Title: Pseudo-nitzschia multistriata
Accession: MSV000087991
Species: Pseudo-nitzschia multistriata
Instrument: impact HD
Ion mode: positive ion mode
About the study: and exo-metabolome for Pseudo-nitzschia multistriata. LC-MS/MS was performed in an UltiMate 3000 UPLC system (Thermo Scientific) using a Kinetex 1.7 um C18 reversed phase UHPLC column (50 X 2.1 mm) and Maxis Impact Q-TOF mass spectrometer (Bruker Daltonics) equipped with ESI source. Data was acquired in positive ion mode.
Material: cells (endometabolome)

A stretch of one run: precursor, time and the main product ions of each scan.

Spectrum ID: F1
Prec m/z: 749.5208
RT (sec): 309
#mz,RelativeIntensity [%]
184.0452,24.33
236.1243,1.35
237.1999,1.07
311.2442,3.62
461.3644,1.76
462.3614,1.44
473.3092,1.17
495.2887,24.46
496.2900,6.84
497.2939,1.68
745.5844,1.56
746.5898,4.76
747.5869,1.17
749.5214,100.00

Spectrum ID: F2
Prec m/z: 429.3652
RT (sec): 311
#mz,RelativeIntensity [%]
135.0448,4.21
137.0608,6.02
149.0627,12.65
163.0805,16.75
165.0602,100.00
166.0642,10.68
175.0820,6.30
177.0617,20.30
191.0791,17.41
201.1009,4.14
205.0968,15.58
219.1136,8.25
233.1313,4.20
429.3654,9.15

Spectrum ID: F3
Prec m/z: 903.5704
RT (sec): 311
#mz,RelativeIntensity [%]
503.2395,12.16
537.2466,17.42
538.2537,37.72
539.2574,12.30
565.2433,33.47
566.2453,13.57
581.2744,11.29
607.2534,18.13
624.2597,10.97
625.2664,100.00
626.2684,40.31
885.5590,24.79
886.5639,14.84
903.5708,84.33

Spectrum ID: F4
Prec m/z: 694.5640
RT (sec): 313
#mz,RelativeIntensity [%]
144.0688,1.91
236.1267,13.75
440.3313,4.30
441.3336,2.13
454.3483,5.47
455.3503,2.20
458.3409,17.91
459.3465,4.10
460.3549,3.95
470.3404,2.37
472.3571,35.96
473.3603,9.20
521.4518,2.78
694.5652,100.00

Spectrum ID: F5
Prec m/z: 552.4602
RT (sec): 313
#mz,RelativeIntensity [%]
75.9919,30.35
95.0437,18.49
121.0635,41.09
135.0813,28.17
149.0974,29.64
219.1876,21.44
237.2003,31.67
312.2361,100.00
313.2432,17.72
363.1638,17.88
473.3381,48.29
549.2789,15.71
550.4900,19.74
550.6262,96.34

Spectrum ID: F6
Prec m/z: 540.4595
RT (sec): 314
#mz,RelativeIntensity [%]
75.9918,17.18
95.0428,13.05
97.0595,11.54
109.0605,18.98
121.0630,17.35
123.0795,15.50
135.0817,21.78
149.0994,26.64
205.1700,27.78
223.1822,33.28
252.2108,10.60
298.2217,100.00
299.2247,21.90
316.2329,23.28

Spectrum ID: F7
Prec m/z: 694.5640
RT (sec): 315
#mz,RelativeIntensity [%]
144.0666,1.88
236.1272,14.67
237.1319,1.60
440.3289,6.08
454.3464,5.32
455.3510,2.12
458.3420,15.23
459.3477,4.82
460.3556,5.81
470.3417,2.04
472.3575,35.13
473.3604,10.91
521.4506,2.11
694.5642,100.00

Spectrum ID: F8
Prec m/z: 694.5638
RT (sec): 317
#mz,RelativeIntensity [%]
144.0687,2.11
236.1274,11.79
237.1288,1.68
440.3296,5.09
454.3471,3.59
458.3428,15.23
459.3436,4.58
460.3549,6.19
470.3411,3.39
472.3576,32.45
473.3604,8.25
474.3609,2.44
521.4534,1.61
694.5630,100.00

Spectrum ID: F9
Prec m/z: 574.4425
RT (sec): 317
#mz,RelativeIntensity [%]
102.0846,0.51
263.1798,0.51
334.2226,11.19
335.2260,3.17
352.2304,1.01
517.4223,1.31
518.4207,0.79
574.4421,100.00

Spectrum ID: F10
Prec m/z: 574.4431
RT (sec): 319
#mz,RelativeIntensity [%]
75.9939,1.58
123.0022,1.72
123.0455,2.58
123.0777,1.57
230.1187,1.77
255.1036,2.07
311.1315,1.77
333.2317,1.60
334.2216,13.73
341.1516,1.63
517.3824,1.54
571.3340,1.84
571.4147,2.02
574.4437,100.00

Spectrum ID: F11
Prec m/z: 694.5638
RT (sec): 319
#mz,RelativeIntensity [%]
144.0673,2.14
236.1268,18.38
237.1279,2.93
440.3337,3.59
454.3471,5.26
458.3401,17.22
459.3437,4.60
460.3553,8.02
470.3446,4.83
472.3577,31.79
473.3596,10.16
521.4529,4.71
522.4565,2.25
694.5632,100.00

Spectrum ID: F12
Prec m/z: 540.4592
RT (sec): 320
#mz,RelativeIntensity [%]
75.9919,36.65
95.0426,19.47
97.0594,23.06
121.0633,42.90
123.0792,18.52
135.0814,36.52
149.0996,30.10
219.1862,37.84
223.1833,35.28
237.2011,50.29
298.2228,71.78
312.2385,100.00
313.2399,23.02
330.2506,20.59

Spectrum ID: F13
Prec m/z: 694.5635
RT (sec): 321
#mz,RelativeIntensity [%]
144.0683,3.62
236.1277,13.29
237.1304,2.04
440.3328,4.24
454.3450,4.35
458.3411,16.03
459.3476,4.02
460.3575,10.19
461.3569,2.68
470.3483,4.30
472.3573,26.49
473.3613,8.67
521.4551,5.15
694.5639,100.00

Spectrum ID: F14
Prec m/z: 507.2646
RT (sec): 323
#mz,RelativeIntensity [%]
123.0799,8.26
176.9636,45.56
181.0533,9.07
192.9610,9.22
194.9759,100.00
209.0530,9.02
269.0184,8.87
311.2435,18.14
313.2590,76.37
314.2638,23.67
415.2150,12.57
433.2202,15.15
505.2441,14.09
507.2639,65.14

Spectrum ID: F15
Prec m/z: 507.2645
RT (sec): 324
#mz,RelativeIntensity [%]
95.0435,5.12
123.0030,6.14
176.9632,33.28
194.9757,100.00
269.0216,7.11
311.2418,10.37
313.2590,63.92
314.2646,14.22
413.1926,6.48
415.2120,10.80
433.2274,5.88
505.2484,19.06
505.3221,10.37
507.2662,51.51

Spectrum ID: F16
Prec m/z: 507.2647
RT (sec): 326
#mz,RelativeIntensity [%]
85.0568,7.76
123.0034,8.91
176.9648,35.77
194.9755,100.00
269.0220,10.88
311.2384,12.85
312.2472,8.12
313.2574,63.38
314.2623,14.88
415.2118,10.47
433.2226,9.74
505.2462,25.66
505.3169,10.47
507.2672,47.61

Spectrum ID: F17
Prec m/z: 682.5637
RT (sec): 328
#mz,RelativeIntensity [%]
144.0674,3.56
163.9782,4.88
236.1272,17.07
440.3268,3.25
442.3434,5.20
458.3429,20.63
459.3457,8.20
460.3579,30.59
461.3612,10.68
472.3583,4.47
473.3527,2.83
521.4572,3.85
543.4364,4.73
682.5637,100.00

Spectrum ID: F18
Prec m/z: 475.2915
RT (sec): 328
#mz,RelativeIntensity [%]
251.0255,100.00
252.0304,5.91
307.0936,92.63
308.0961,19.21
363.1597,76.86
364.1632,22.85
365.1653,3.34
419.2254,8.32
473.2451,4.79
473.3373,3.67

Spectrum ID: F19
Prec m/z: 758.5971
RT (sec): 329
#mz,RelativeIntensity [%]
144.0684,2.54
184.0450,5.78
236.1268,11.87
237.1314,2.97
456.3617,4.43
472.3547,2.30
474.3739,38.01
475.3751,9.17
502.3466,4.40
503.3522,2.08
520.3618,15.39
521.3658,5.98
756.5752,1.64
758.5962,100.00

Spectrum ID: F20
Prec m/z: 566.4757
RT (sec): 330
#mz,RelativeIntensity [%]
75.9923,24.21
83.0395,9.24
109.0606,11.03
111.0778,9.87
121.0633,20.90
123.0798,11.70
135.0816,18.95
149.0999,15.88
163.1174,8.80
233.2033,29.52
251.2157,30.00
326.2557,100.00
327.2595,22.07
344.2646,15.71

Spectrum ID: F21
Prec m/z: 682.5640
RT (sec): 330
#mz,RelativeIntensity [%]
144.0685,2.23
207.0992,2.63
236.1270,14.29
237.1300,2.19
440.3323,4.21
442.3446,4.98
446.3397,1.74
458.3405,18.88
459.3383,3.27
460.3560,34.45
461.3602,9.60
462.3652,2.04
472.3551,3.88
682.5635,100.00

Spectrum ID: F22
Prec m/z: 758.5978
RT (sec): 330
#mz,RelativeIntensity [%]
144.0680,2.07
184.0442,2.28
236.1269,11.93
237.1311,2.09
456.3593,6.12
474.3728,37.92
475.3758,10.46
502.3493,5.05
503.3534,1.55
520.3597,14.05
521.3618,6.20
522.3749,1.37
756.5903,1.86
758.5966,100.00

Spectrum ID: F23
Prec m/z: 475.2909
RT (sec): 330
#mz,RelativeIntensity [%]
147.0863,3.28
251.0262,100.00
252.0276,6.51
269.0399,5.96
307.0932,82.91
308.0968,16.14
325.1039,5.82
363.1608,71.78
364.1624,14.61
365.1617,3.55
419.2232,6.88
473.3374,5.16

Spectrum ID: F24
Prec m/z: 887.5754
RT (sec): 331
#mz,RelativeIntensity [%]
531.2368,11.98
532.2383,4.23
549.2467,9.56
550.2506,3.45
559.2314,10.53
591.2594,100.00
592.2628,38.21
593.2650,10.94
608.2626,15.54
609.2701,43.60
610.2728,18.01
869.5640,8.39
870.5714,4.09
887.5773,21.34

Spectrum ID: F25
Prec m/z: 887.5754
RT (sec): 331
#mz,RelativeIntensity [%]
531.2355,10.68
532.2375,4.86
549.2457,8.94
559.2312,9.28
560.2347,3.85
591.2589,100.00
592.2611,40.16
593.2651,7.79
608.2617,15.64
609.2709,43.24
610.2733,19.26
869.5648,8.23
870.5703,6.05
887.5751,18.43

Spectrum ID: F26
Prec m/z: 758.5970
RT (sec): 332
#mz,RelativeIntensity [%]
144.0655,3.70
184.0463,5.62
236.1260,18.47
237.1293,2.35
456.3615,7.59
457.3620,2.02
474.3733,45.48
475.3769,12.07
476.3771,2.39
502.3466,4.83
503.3491,2.45
520.3597,17.97
521.3629,6.19
758.5978,100.00

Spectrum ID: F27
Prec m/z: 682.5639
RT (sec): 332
#mz,RelativeIntensity [%]
144.0673,1.90
236.1270,14.75
440.3293,4.39
441.3341,1.97
442.3435,4.88
446.3384,1.93
458.3428,17.32
459.3414,4.55
460.3565,35.28
461.3620,9.18
462.3655,1.81
472.3591,2.61
543.4294,1.44
682.5638,100.00

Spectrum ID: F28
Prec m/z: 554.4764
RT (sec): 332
#mz,RelativeIntensity [%]
75.9923,16.80
109.0609,10.95
121.0636,12.54
123.0796,11.69
135.0814,19.75
137.0979,9.30
149.0997,16.48
163.1167,12.95
219.1865,24.74
237.1991,26.49
266.2306,10.50
312.2382,100.00
313.2412,16.75
330.2508,17.65

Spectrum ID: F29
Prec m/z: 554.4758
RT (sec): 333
#mz,RelativeIntensity [%]
75.9921,18.69
97.0587,9.89
109.0604,8.56
121.0631,15.55
135.0809,14.87
137.0979,9.50
149.0992,14.53
163.1172,11.02
219.1871,29.20
237.1989,28.74
266.2301,10.28
312.2374,100.00
313.2409,20.34
330.2503,21.50

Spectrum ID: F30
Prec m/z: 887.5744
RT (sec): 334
#mz,RelativeIntensity [%]
531.2357,11.32
532.2383,4.39
549.2466,8.22
559.2311,8.11
591.2588,100.00
592.2625,41.02
593.2646,8.16
608.2626,15.43
609.2697,45.87
610.2731,18.05
611.2745,3.86
869.5638,9.47
870.5681,6.29
887.5750,21.79

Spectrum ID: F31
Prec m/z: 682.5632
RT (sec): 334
#mz,RelativeIntensity [%]
144.0689,2.32
236.1274,17.38
237.1299,1.76
440.3287,6.76
442.3457,5.65
443.3534,2.14
446.3393,1.74
458.3405,21.35
459.3463,5.02
460.3573,37.40
461.3592,11.90
472.3565,2.59
598.4443,2.14
682.5634,100.00

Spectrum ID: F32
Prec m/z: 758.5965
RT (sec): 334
#mz,RelativeIntensity [%]
144.0678,1.52
184.0458,3.97
236.1276,13.98
237.1286,2.50
363.1656,1.26
456.3612,6.50
457.3694,1.65
474.3725,39.60
475.3769,9.35
476.3807,1.37
502.3492,3.21
520.3603,17.14
521.3647,5.75
758.5963,100.00

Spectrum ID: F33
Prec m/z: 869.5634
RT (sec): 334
#mz,RelativeIntensity [%]
531.2326,3.38
591.2581,64.79
592.2644,25.54
593.2676,6.90
869.5632,100.00

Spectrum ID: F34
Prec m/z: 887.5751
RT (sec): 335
#mz,RelativeIntensity [%]
531.2361,12.35
532.2387,4.58
549.2479,8.33
559.2317,9.69
591.2593,100.00
592.2626,38.75
593.2656,7.53
608.2617,15.00
609.2700,47.00
610.2734,18.07
611.2769,3.73
869.5649,8.63
870.5677,5.88
887.5746,19.21

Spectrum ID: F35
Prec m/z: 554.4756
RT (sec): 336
#mz,RelativeIntensity [%]
75.9920,11.92
83.0401,9.90
97.0585,15.58
121.0623,10.64
123.0792,11.42
135.0818,16.81
219.1877,24.83
237.1995,36.67
266.2300,9.83
312.2389,100.00
313.2423,18.27
330.2473,11.21
363.1613,11.67
551.6248,14.87

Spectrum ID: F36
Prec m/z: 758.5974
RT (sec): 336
#mz,RelativeIntensity [%]
144.0660,1.52
184.0441,4.19
236.1276,13.61
237.1272,1.68
363.1612,1.79
456.3634,4.24
472.3585,1.57
474.3735,41.38
475.3771,9.98
476.3794,2.05
502.3480,4.10
520.3573,18.60
521.3647,5.43
758.5969,100.00

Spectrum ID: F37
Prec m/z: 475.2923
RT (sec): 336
#mz,RelativeIntensity [%]
173.0504,4.39
223.0697,3.48
251.0268,100.00
252.0291,15.17
269.0350,4.74
307.0928,92.97
308.0969,16.78
363.1614,68.21
364.1627,10.62
365.1658,3.41
419.2303,4.58
473.3414,6.60
475.2983,5.40

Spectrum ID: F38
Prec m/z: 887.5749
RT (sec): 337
#mz,RelativeIntensity [%]
531.2358,11.76
532.2388,4.31
549.2461,9.22
559.2314,9.52
591.2593,100.00
592.2622,40.53
593.2657,8.00
608.2623,14.67
609.2701,49.22
610.2730,18.92
611.2764,3.83
869.5638,10.27
870.5680,6.55
887.5753,22.67

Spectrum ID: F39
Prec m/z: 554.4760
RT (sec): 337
#mz,RelativeIntensity [%]
75.9922,18.07
81.0241,6.70
97.0588,8.03
121.0627,19.98
123.0794,9.50
135.0803,19.91
149.0997,8.79
219.1863,36.94
237.1995,50.78
238.2025,10.75
266.2288,11.32
312.2384,100.00
313.2403,18.85
330.2500,20.51

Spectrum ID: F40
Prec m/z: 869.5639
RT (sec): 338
#mz,RelativeIntensity [%]
576.4548,2.91
591.2578,77.39
592.2611,22.47
593.2703,13.38
594.2838,3.23
869.5622,100.00

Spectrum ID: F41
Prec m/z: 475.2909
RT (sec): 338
#mz,RelativeIntensity [%]
123.0470,4.35
251.0259,100.00
252.0262,15.49
307.0928,88.77
308.0966,17.75
309.1032,5.71
363.1588,85.94
364.1599,21.56
365.1607,4.89
419.2239,5.07
473.2189,4.85
473.2834,5.12
473.3380,11.28
473.3868,7.07

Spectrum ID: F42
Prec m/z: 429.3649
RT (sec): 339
#mz,RelativeIntensity [%]
135.0448,3.83
137.0610,5.25
149.0626,14.64
163.0807,19.18
165.0602,100.00
166.0639,11.38
175.0821,5.24
177.0619,17.82
191.0789,16.82
201.1013,3.45
205.0970,15.88
219.1137,8.34
233.1305,3.13
429.3656,11.25

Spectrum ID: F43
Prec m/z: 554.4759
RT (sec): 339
#mz,RelativeIntensity [%]
75.9924,27.08
93.0256,8.06
95.0435,7.97
97.0584,7.90
121.0633,23.16
123.0785,8.54
135.0794,13.78
149.1000,15.52
219.1862,39.06
237.1982,56.98
238.2025,12.38
312.2381,100.00
313.2412,20.35
330.2509,15.97

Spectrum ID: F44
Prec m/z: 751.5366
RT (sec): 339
#mz,RelativeIntensity [%]
146.9477,7.11
184.0447,10.99
311.2423,1.61
313.2612,2.35
495.2877,17.75
496.2893,4.42
497.3030,9.47
498.3073,2.30
545.4471,3.32
567.4346,6.72
568.4413,1.70
691.4357,3.59
749.4162,1.95
751.5362,100.00

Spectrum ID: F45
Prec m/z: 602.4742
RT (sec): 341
#mz,RelativeIntensity [%]
123.0027,2.32
123.0805,1.92
124.0490,5.94
137.0267,1.66
175.1194,2.98
205.1310,2.01
317.1235,1.78
360.2380,11.77
361.2453,2.53
378.2446,2.20
404.1921,1.47
547.2646,2.11
579.9233,3.53
602.4751,100.00

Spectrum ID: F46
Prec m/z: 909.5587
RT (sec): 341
#mz,RelativeIntensity [%]
537.2247,26.93
538.2302,8.87
555.2343,30.62
556.2408,8.66
581.2115,11.45
582.2228,6.42
587.2626,9.30
613.2457,14.22
614.2502,6.38
623.2881,17.70
631.2529,100.00
632.2568,36.23
633.2599,5.96
909.5585,61.72

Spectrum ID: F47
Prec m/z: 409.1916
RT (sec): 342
#mz,RelativeIntensity [%]
93.0258,3.82
107.0438,4.23
123.0040,3.82
124.0483,3.82
179.0399,7.15
179.0741,6.86
181.0586,4.06
195.0713,4.23
223.0714,4.76
237.0885,7.89
351.1617,5.87
407.1751,10.10
407.2108,5.05
409.1902,100.00

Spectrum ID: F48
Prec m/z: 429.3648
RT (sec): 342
#mz,RelativeIntensity [%]
137.0610,8.20
149.0634,17.08
159.0852,6.40
163.0806,17.98
165.0605,100.00
166.0626,9.24
175.0809,6.85
177.0607,20.31
191.0795,26.86
201.1005,4.22
205.0971,20.76
219.1133,11.04
233.1308,4.97
429.3669,11.92

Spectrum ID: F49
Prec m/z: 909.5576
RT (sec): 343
#mz,RelativeIntensity [%]
537.2255,20.90
538.2236,9.55
555.2360,21.64
556.2327,10.37
581.2171,21.58
587.2666,13.22
588.2620,8.01
613.2383,21.42
614.2406,7.32
631.2529,100.00
632.2550,45.19
633.2567,8.12
906.5618,7.46
909.5611,78.61

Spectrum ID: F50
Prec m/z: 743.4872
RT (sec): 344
#mz,RelativeIntensity [%]
184.0446,5.58
194.9767,100.00
237.1936,3.15
311.2418,6.81
431.2112,8.24
548.4679,3.19
549.4843,16.03
550.4880,5.54
571.4645,4.28
741.4763,5.05
743.4846,13.42

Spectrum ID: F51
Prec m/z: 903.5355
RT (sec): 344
#mz,RelativeIntensity [%]
531.2327,6.40
575.2632,6.31
591.2590,58.64
592.2626,21.15
593.2683,12.37
608.2593,9.11
609.2695,27.66
610.2756,13.26
627.2833,15.03
843.5125,6.41
883.5444,12.18
884.5436,7.28
901.5513,8.72
903.5350,100.00

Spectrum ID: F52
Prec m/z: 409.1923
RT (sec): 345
#mz,RelativeIntensity [%]
123.0037,10.05
123.0459,6.14
124.0513,6.96
152.9263,7.73
163.0405,5.32
179.0408,9.28
193.0555,5.03
223.0681,8.36
237.0855,3.92
267.1029,5.85
349.1894,5.61
351.1686,4.74
407.2294,8.22
409.1897,100.00

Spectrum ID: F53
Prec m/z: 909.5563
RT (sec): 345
#mz,RelativeIntensity [%]
537.2214,26.81
538.2283,9.39
555.2329,28.17
581.2150,19.56
582.2148,9.58
587.2599,17.74
613.2395,25.17
627.2745,25.17
628.2899,13.78
631.2545,100.00
632.2548,32.06
905.5392,10.16
906.5637,10.35
909.5588,62.45

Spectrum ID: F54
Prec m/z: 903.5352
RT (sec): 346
#mz,RelativeIntensity [%]
533.2505,4.61
575.2604,4.95
591.2618,9.56
592.2692,5.72
593.2731,11.98
594.2782,4.17
627.2810,5.65
631.2588,4.28
843.5126,5.90
844.5111,4.76
869.5265,4.79
883.5452,3.12
901.5556,5.34
903.5337,100.00

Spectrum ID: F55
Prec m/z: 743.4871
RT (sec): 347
#mz,RelativeIntensity [%]
194.9757,100.00
195.9798,3.54
311.2421,3.27
431.2102,13.95
432.2106,3.66
549.4878,17.66
550.4928,6.14
571.4648,5.81
741.4700,5.56
743.4883,10.07

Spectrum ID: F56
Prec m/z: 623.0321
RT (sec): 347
#mz,RelativeIntensity [%]
331.9393,8.20
351.9465,8.06
353.9456,8.23
393.9599,19.13
413.9658,7.66
415.9614,18.99
455.9819,13.31
475.9890,20.39
477.9839,31.57
540.0042,97.07
541.0089,10.20
558.0148,27.02
620.6239,6.55
623.0328,100.00

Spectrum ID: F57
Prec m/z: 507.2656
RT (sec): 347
#mz,RelativeIntensity [%]
85.0566,6.67
123.0038,8.05
176.9625,40.72
181.0571,6.01
194.9756,100.00
195.0706,6.01
269.0224,10.63
311.2429,12.61
313.2604,25.73
314.2617,16.50
351.2421,6.20
415.2162,8.12
447.2716,6.93
505.2446,12.87

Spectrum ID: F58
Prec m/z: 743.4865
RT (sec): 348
#mz,RelativeIntensity [%]
184.0449,3.32
194.9763,100.00
311.2424,4.89
431.2090,16.09
460.3531,3.56
547.4770,6.51
549.4854,15.23
550.4858,5.88
571.4688,3.50
741.4727,3.69
743.4890,13.01

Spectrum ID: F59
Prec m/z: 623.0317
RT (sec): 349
#mz,RelativeIntensity [%]
331.9378,10.06
351.9495,7.78
393.9604,13.01
413.9691,10.41
415.9619,8.81
455.9818,16.60
475.9887,12.85
477.9835,39.36
540.0052,92.59
541.0051,13.42
558.0106,25.53
620.6163,6.40
621.4223,7.39
623.0313,100.00

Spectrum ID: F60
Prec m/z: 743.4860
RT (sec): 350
#mz,RelativeIntensity [%]
80.0032,3.47
184.0445,3.26
194.9761,100.00
237.2010,3.83
311.2446,3.01
431.2079,12.45
460.3564,3.22
547.4655,3.56
549.4861,10.38
550.4877,4.89
571.4671,5.26
741.4678,6.19
743.4870,13.89

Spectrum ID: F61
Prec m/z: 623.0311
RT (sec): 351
#mz,RelativeIntensity [%]
289.9245,6.15
291.9208,5.27
331.9432,9.35
393.9612,17.92
413.9702,8.19
415.9677,10.07
455.9816,13.69
475.9880,13.82
477.9839,34.77
478.9810,5.30
540.0027,81.51
541.0056,7.89
558.0125,30.24
623.0333,100.00

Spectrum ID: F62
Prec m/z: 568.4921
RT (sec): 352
#mz,RelativeIntensity [%]
75.9920,22.34
95.0418,11.06
97.0588,16.24
111.0777,13.98
121.0636,15.81
135.0810,24.73
149.1004,11.96
163.1158,11.39
233.2046,28.76
251.2169,27.34
280.2453,12.85
326.2545,100.00
327.2554,16.52
344.2665,22.91

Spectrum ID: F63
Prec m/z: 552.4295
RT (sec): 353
#mz,RelativeIntensity [%]
107.0444,22.33
119.0464,28.22
121.0640,25.88
133.0662,31.42
145.0677,24.22
147.0842,20.95
157.0714,20.43
171.0899,18.04
175.1185,16.50
185.1079,17.46
187.1190,20.14
197.1053,17.60
209.1064,21.74
550.6259,100.00

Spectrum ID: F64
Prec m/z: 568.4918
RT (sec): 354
#mz,RelativeIntensity [%]
75.9922,41.21
109.0605,19.31
119.0466,18.97
121.0635,17.61
135.0827,21.18
157.0701,17.74
177.1346,17.65
205.1326,47.85
233.2048,31.47
251.2175,34.57
280.2472,19.06
326.2544,100.00
327.2582,23.86
344.2679,25.95

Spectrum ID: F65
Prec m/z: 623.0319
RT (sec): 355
#mz,RelativeIntensity [%]
289.9253,4.23
331.9395,7.65
351.9463,8.44
393.9599,13.33
413.9687,7.64
415.9623,12.79
455.9813,12.84
475.9883,17.11
477.9837,31.16
478.9828,4.38
540.0030,83.14
541.0048,6.89
558.0143,28.59
623.0333,100.00

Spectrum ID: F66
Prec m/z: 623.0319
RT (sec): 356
#mz,RelativeIntensity [%]
289.9257,8.08
331.9365,6.90
351.9461,6.78
393.9593,15.34
413.9690,5.12
415.9595,11.46
455.9800,20.65
457.9727,5.92
475.9860,11.41
477.9830,29.44
540.0027,75.02
541.0082,10.18
558.0118,27.19
623.0324,100.00

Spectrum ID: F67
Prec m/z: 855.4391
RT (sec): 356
#mz,RelativeIntensity [%]
184.0452,3.29
325.2008,4.62
345.1908,13.40
399.2396,13.45
625.2619,3.90
629.4182,100.00
630.4216,46.66
631.4232,10.58
853.4731,7.13
855.4419,11.06

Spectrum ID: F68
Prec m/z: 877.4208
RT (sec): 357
#mz,RelativeIntensity [%]
123.0023,2.30
217.0820,5.10
237.0898,2.56
329.0094,2.11
575.1889,23.22
576.1833,3.90
599.2501,3.44
600.2524,2.80
629.2393,5.65
630.2422,2.28
631.2323,2.22
874.4828,2.75
875.4155,2.56
877.4202,100.00

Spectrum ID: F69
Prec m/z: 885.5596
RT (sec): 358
#mz,RelativeIntensity [%]
533.2509,45.87
534.2545,18.43
535.2583,3.67
591.2617,17.83
592.2669,38.35
593.2747,100.00
594.2768,39.45
595.2796,8.85
608.2626,3.75
609.2679,10.19
867.5504,45.61
868.5515,26.42
869.5556,10.33
885.5594,66.94

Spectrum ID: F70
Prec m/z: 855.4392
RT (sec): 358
#mz,RelativeIntensity [%]
184.0455,4.55
345.1913,7.90
399.2408,15.80
625.2685,4.65
629.4195,100.00
630.4205,41.19
631.4314,9.24
853.4719,6.07
855.4382,8.87

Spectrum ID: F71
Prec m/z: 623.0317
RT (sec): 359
#mz,RelativeIntensity [%]
331.9389,10.30
351.9477,6.15
353.9396,6.29
393.9622,19.90
413.9685,10.29
415.9648,11.13
455.9801,16.02
457.9705,6.84
475.9853,16.41
477.9816,30.05
540.0043,100.00
541.0048,11.20
558.0151,27.91
623.0333,90.08

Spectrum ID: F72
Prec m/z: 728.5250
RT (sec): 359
#mz,RelativeIntensity [%]
184.0453,100.00
185.0491,4.00
685.4364,22.58
686.4387,12.73
687.4492,3.23
728.5251,3.99

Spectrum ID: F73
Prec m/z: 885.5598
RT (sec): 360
#mz,RelativeIntensity [%]
533.2537,33.89
534.2545,15.82
549.2457,9.99
591.2586,91.50
592.2651,68.65
593.2750,100.00
594.2808,23.24
608.2584,20.37
609.2703,62.01
610.2772,20.79
867.5515,21.91
868.5545,21.00
870.5629,11.27
885.5560,55.03

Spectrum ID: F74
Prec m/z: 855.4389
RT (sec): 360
#mz,RelativeIntensity [%]
345.1930,10.30
399.2413,12.76
400.2439,3.57
571.2197,3.98
625.2645,3.22
629.4189,100.00
630.4226,33.52
631.4243,8.20
853.4159,5.12
853.4781,7.32
855.4371,8.91

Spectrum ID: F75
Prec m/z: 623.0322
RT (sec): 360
#mz,RelativeIntensity [%]
289.9247,7.32
331.9397,9.26
393.9604,14.33
413.9680,13.08
415.9677,14.59
455.9797,16.38
475.9866,21.98
477.9853,35.81
478.9856,5.98
540.0020,92.09
541.0051,13.97
558.0139,22.51
620.6089,6.08
623.0323,100.00

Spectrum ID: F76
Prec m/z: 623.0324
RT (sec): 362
#mz,RelativeIntensity [%]
289.9256,7.06
331.9380,10.54
351.9480,7.18
393.9562,14.62
413.9690,10.62
415.9657,11.04
455.9783,12.63
475.9900,15.66
477.9837,25.27
540.0040,86.04
541.0057,11.25
558.0164,30.04
620.6149,5.10
623.0319,100.00

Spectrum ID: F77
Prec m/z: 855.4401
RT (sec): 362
#mz,RelativeIntensity [%]
184.0402,5.50
305.1988,3.07
345.1897,11.05
399.2429,13.34
571.2190,5.09
625.2675,6.95
629.4188,100.00
630.4232,55.27
631.4280,8.52
633.4585,3.50
671.4370,3.02
853.4128,10.89
853.4790,13.12
855.4294,16.47

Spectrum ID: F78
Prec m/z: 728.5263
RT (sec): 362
#mz,RelativeIntensity [%]
86.0510,3.31
184.0454,100.00
185.0479,8.35
685.4397,25.76
686.4398,13.50
687.4420,3.27
728.5245,4.11

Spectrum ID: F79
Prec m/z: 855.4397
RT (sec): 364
#mz,RelativeIntensity [%]
184.0484,8.75
230.9694,4.97
305.1931,6.17
325.2023,6.06
345.1939,9.84
381.2276,5.61
399.2402,16.50
575.1967,4.90
629.4192,100.00
630.4211,45.04
631.4321,21.14
632.4305,9.05
853.4229,25.59
855.4305,9.61

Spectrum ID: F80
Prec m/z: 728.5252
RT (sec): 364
#mz,RelativeIntensity [%]
124.9632,3.05
184.0448,100.00
185.0490,6.25
685.4349,29.57
686.4420,15.81
687.4443,3.64
728.5189,3.97

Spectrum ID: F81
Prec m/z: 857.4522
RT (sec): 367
#mz,RelativeIntensity [%]
184.0414,4.21
230.9654,4.45
248.9829,3.23
347.2073,11.67
399.2386,23.60
625.2681,7.65
629.4158,30.10
630.4215,11.43
631.4343,100.00
632.4392,49.37
633.4431,13.09
854.4241,3.83
855.4418,4.66
857.4509,11.43

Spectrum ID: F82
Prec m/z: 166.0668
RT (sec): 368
#mz,RelativeIntensity [%]
83.0143,19.08
107.0203,7.48
120.0304,4.79
122.0311,5.88
124.0497,100.00
125.0519,11.83
148.0531,12.77

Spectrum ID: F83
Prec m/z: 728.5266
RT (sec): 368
#mz,RelativeIntensity [%]
184.0449,100.00
185.0488,6.54
685.4388,34.06
686.4436,14.09
687.4487,4.89
728.5256,3.68

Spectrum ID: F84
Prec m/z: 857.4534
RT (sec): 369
#mz,RelativeIntensity [%]
325.1982,3.39
329.1958,3.57
347.2070,6.84
381.2318,3.57
399.2397,12.27
400.2412,3.06
573.2312,4.83
629.4211,15.43
630.4268,9.05
631.4340,100.00
632.4380,40.38
633.4429,7.17
855.4658,3.12
857.4539,10.29

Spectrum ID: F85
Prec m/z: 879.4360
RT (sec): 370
#mz,RelativeIntensity [%]
184.0456,2.88
217.0838,4.15
270.9651,2.52
575.1822,2.55
576.1838,2.32
577.2066,19.97
578.2102,6.14
602.2692,2.57
629.2367,12.42
630.2382,6.41
655.4382,2.64
657.4483,3.98
877.4162,11.72
879.4365,100.00

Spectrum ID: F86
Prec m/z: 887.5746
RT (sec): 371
#mz,RelativeIntensity [%]
531.2325,4.49
548.2357,3.74
549.2465,17.71
550.2537,4.96
559.2309,6.16
591.2595,27.61
592.2621,17.30
593.2711,15.23
594.2786,6.35
608.2609,28.49
609.2699,100.00
610.2726,43.36
611.2759,9.33
887.5739,53.96

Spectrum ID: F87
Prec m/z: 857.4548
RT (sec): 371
#mz,RelativeIntensity [%]
325.1980,3.85
347.2060,7.04
399.2418,14.77
400.2443,3.17
573.2368,4.82
625.2723,5.25
629.4168,8.43
630.4199,4.48
631.4330,100.00
632.4373,43.29
633.4385,8.34
857.4515,11.06

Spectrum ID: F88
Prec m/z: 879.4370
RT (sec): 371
#mz,RelativeIntensity [%]
217.0802,14.43
270.9675,3.55
288.9745,3.01
577.2032,19.97
578.2039,4.80
579.2017,2.89
593.2715,2.45
629.2419,16.99
630.2468,2.82
631.2491,2.45
657.4517,4.45
658.4480,3.74
877.4274,10.57
879.4366,100.00

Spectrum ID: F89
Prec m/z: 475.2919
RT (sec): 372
#mz,RelativeIntensity [%]
97.0203,6.43
123.0425,8.10
125.0533,6.53
139.0757,5.40
147.0804,7.13
251.0252,81.45
252.0324,19.23
307.0939,100.00
308.0970,9.67
363.1595,70.70
364.1659,14.47
381.1661,5.51
420.2330,6.32
473.3458,10.42

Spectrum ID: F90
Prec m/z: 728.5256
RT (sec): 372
#mz,RelativeIntensity [%]
184.0450,100.00
185.0466,4.37
685.4371,24.95
686.4417,11.85

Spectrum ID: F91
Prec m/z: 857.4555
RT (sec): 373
#mz,RelativeIntensity [%]
230.9700,4.92
325.2032,3.15
347.2061,9.38
348.2046,4.24
399.2436,16.60
400.2445,3.99
573.2275,3.77
625.2596,5.92
629.4204,10.75
631.4326,100.00
632.4362,57.18
633.4427,9.89
673.4514,3.61
857.4557,11.91
